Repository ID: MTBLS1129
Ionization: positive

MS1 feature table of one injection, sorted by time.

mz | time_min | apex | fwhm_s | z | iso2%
194.156 | 10.53 | 7.7e3 | 4 | - | -
102.128 | 10.55 | 3.8e4 | 5 | - | -
234.040 | 10.56 | 8.5e3 | 2 | - | -
488.356 | 10.56 | 4.8e3 | 5 | 1 | -
236.070 | 10.56 | 1.5e4 | 3 | - | -
185.115 | 10.57 | 1.2e4 | 5 | 1 | -
437.192 | 10.57 | 5.4e3 | 8 | 1 | -
301.074 | 10.57 | 8.2e3 | 3 | 1 | -
326.875 | 10.57 | 6.6e3 | 3 | 1 | -
254.138 | 10.57 | 5.5e3 | 3 | - | -
106.059 | 10.58 | 2.9e4 | 2 | - | -
361.236 | 10.58 | 2.4e4 | 3 | - | -
359.241 | 10.58 | 2.0e4 | 3 | 1 | -
229.141 | 10.58 | 1.4e4 | 3 | - | -
149.930 | 10.58 | 1.4e4 | 2 | - | -
145.265 | 10.58 | 1.4e4 | 1 | - | -
121.966 | 10.58 | 1.3e4 | 2 | - | -
138.102 | 10.58 | 1.1e4 | 144 | - | -
189.114 | 10.58 | 7.3e3 | 6 | - | -
447.904 | 10.58 | 6.8e3 | 2 | - | -
425.212 | 10.58 | 6.3e3 | 3 | - | -
62.931 | 10.58 | 4.6e3 | 1 | - | -
177.113 | 10.58 | 4.4e3 | 7 | - | -
165.112 | 10.58 | 3.6e4 | 2 | - | -
118.122 | 10.58 | 3.1e4 | 5 | 1 | -
125.086 | 10.58 | 3.1e4 | 6 | - | -
158.964 | 10.58 | 3.0e4 | 3 | - | -
217.104 | 10.58 | 1.8e4 | 4 | - | -
166.107 | 10.58 | 1.7e4 | 6 | - | -
148.086 | 10.58 | 1.5e4 | 3 | - | -
713.444 | 10.58 | 1.2e4 | 2 | - | -
879.734 | 10.58 | 1.0e4 | 3 | 1 | 23
532.383 | 10.58 | 9.3e3 | 6 | - | -
670.421 | 10.58 | 8.6e3 | 2 | 1 | -
162.102 | 10.58 | 6.3e3 | 6 | - | -
204.124 | 10.58 | 5.9e3 | 2 | - | -
261.130 | 10.59 | 3.7e4 | 3 | 1 | -
576.410 | 10.59 | 1.2e4 | 3 | - | -
620.432 | 10.59 | 9.1e3 | 3 | - | -
664.459 | 10.59 | 6.1e3 | 3 | - | -
206.139 | 10.59 | 4.8e3 | 3 | - | -
213.114 | 10.59 | 4.4e3 | 2 | - | -
854.563 | 10.59 | 3.8e4 | 2 | 1 | -
852.562 | 10.59 | 3.6e4 | 1 | - | -
896.543 | 10.59 | 3.4e4 | 3 | 1 | 48
872.538 | 10.59 | 3.3e4 | 1 | - | -
305.158 | 10.59 | 3.2e4 | 2 | - | -
741.535 | 10.59 | 3.1e4 | 2 | - | -
900.565 | 10.59 | 2.6e4 | 1 | - | -
700.488 | 10.59 | 2.6e4 | 2 | 1 | -
808.867 | 10.59 | 1.9e4 | 1 | - | -
309.088 | 10.59 | 9.1e3 | 1 | - | -
802.523 | 10.60 | 3.4e4 | 2 | 1 | -
729.516 | 10.60 | 2.7e4 | 2 | - | -
856.576 | 10.60 | 2.7e4 | 2 | 1 | -
858.588 | 10.60 | 2.1e4 | 3 | 1 | -
721.478 | 10.60 | 1.9e4 | 2 | - | -
771.505 | 10.60 | 1.6e4 | 2 | - | -
868.521 | 10.60 | 1.6e4 | 3 | - | -
776.508 | 10.60 | 1.2e4 | 2 | - | -
695.457 | 10.60 | 9.5e3 | 1 | - | -
866.518 | 10.60 | 8.9e3 | 2 | - | -
749.521 | 10.60 | 7.5e3 | 3 | - | -
464.752 | 10.60 | 3.8e4 | 2 | - | -
198.940 | 10.60 | 3.7e4 | 2 | - | -
474.833 | 10.60 | 3.6e4 | 1 | - | -
790.563 | 10.60 | 3.5e4 | 2 | - | -
791.558 | 10.60 | 3.2e4 | 2 | - | -
678.504 | 10.60 | 2.9e4 | 2 | 1 | -
422.760 | 10.60 | 2.8e4 | 3 | 2 | -
765.542 | 10.60 | 2.8e4 | 2 | - | -
494.810 | 10.60 | 2.4e4 | 1 | - | -
816.580 | 10.60 | 2.3e4 | 2 | - | -
703.844 | 10.60 | 2.2e4 | 1 | - | -
384.747 | 10.60 | 2.2e4 | 2 | - | -
765.056 | 10.60 | 2.1e4 | 2 | - | -
795.597 | 10.60 | 2.0e4 | 2 | - | -
404.789 | 10.60 | 1.9e4 | 2 | - | -
780.055 | 10.60 | 1.9e4 | 2 | - | -
423.770 | 10.60 | 1.9e4 | 2 | 2 | -
380.264 | 10.60 | 1.9e4 | 3 | - | -
818.596 | 10.60 | 1.7e4 | 2 | - | -
397.756 | 10.60 | 1.6e4 | 2 | - | -
786.885 | 10.60 | 1.5e4 | 1 | - | -
293.177 | 10.60 | 1.4e4 | 2 | - | -
772.062 | 10.60 | 1.4e4 | 1 | - | -
784.866 | 10.60 | 1.3e4 | 2 | - | -
334.204 | 10.60 | 1.3e4 | 2 | - | -
416.780 | 10.60 | 1.2e4 | 2 | - | -
384.285 | 10.60 | 1.0e4 | 2 | - | -
800.522 | 10.60 | 1.0e4 | 2 | - | -
456.758 | 10.60 | 8.9e3 | 2 | - | -
361.268 | 10.60 | 8.8e3 | 2 | - | -
599.497 | 10.60 | 8.7e3 | 2 | - | -
529.732 | 10.60 | 8.1e3 | 2 | - | -
751.538 | 10.61 | 3.8e4 | 2 | - | -
410.763 | 10.61 | 3.7e4 | 2 | 2 | -
343.289 | 10.61 | 3.4e4 | 3 | - | -
392.784 | 10.61 | 3.3e4 | 3 | - | -
450.293 | 10.61 | 3.0e4 | 2 | - | -
